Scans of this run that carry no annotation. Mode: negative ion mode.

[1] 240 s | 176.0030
98.028 [100]

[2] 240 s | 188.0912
42.000 [25]
43.001 [49]
57.033 [25]
58.032 [99]
59.011 [12]
100.005 [12]
115.027 [61]
116.027 [100]
126.091 [12]
146.079 [12]

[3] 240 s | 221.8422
72.084 [9]
78.985 [9]
91.007 [44]
91.019 [18]
93.018 [100]
129.102 [26]
149.985 [18]
203.830 [9]

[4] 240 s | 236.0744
41.998 [12]
46.998 [24]
92.024 [15]
119.037 [53]
122.038 [60]
147.033 [93]
162.042 [61]
190.039 [38]
191.040 [15]
192.051 [100]

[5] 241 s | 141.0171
59.015 [100]

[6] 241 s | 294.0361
61.984 [3]
82.026 [3]
91.021 [13]
94.923 [3]
116.070 [3]
147.026 [10]
150.033 [7]
190.043 [7]
192.051 [100]
236.078 [7]

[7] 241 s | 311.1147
43.000 [33]
71.007 [33]
71.013 [33]
91.022 [33]
94.924 [33]
147.033 [100]
159.044 [67]
161.060 [67]
177.056 [100]
192.045 [100]

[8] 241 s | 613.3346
152.994 [4]
241.003 [7]
283.255 [4]
293.258 [7]
296.261 [4]
297.276 [7]
315.042 [7]
429.232 [4]
599.320 [100]
609.282 [24]

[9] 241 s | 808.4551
311.169 [7]
599.300 [29]
600.304 [7]
609.289 [22]
609.320 [14]
613.281 [7]
613.336 [36]
674.728 [7]
749.400 [14]
808.449 [100]

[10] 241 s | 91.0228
41.007 [100]

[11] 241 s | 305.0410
61.988 [27]
84.047 [5]
89.009 [36]
91.021 [100]
100.008 [5]
123.058 [5]
185.051 [5]

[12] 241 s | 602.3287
283.265 [9]
599.313 [100]
600.315 [5]

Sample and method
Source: Homo sapiens
Mass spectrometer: ABI Sciex 6600 TripleTOF
Genotype: wild type
Strain: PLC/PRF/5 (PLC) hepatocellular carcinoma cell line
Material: Cultured cells
Sample: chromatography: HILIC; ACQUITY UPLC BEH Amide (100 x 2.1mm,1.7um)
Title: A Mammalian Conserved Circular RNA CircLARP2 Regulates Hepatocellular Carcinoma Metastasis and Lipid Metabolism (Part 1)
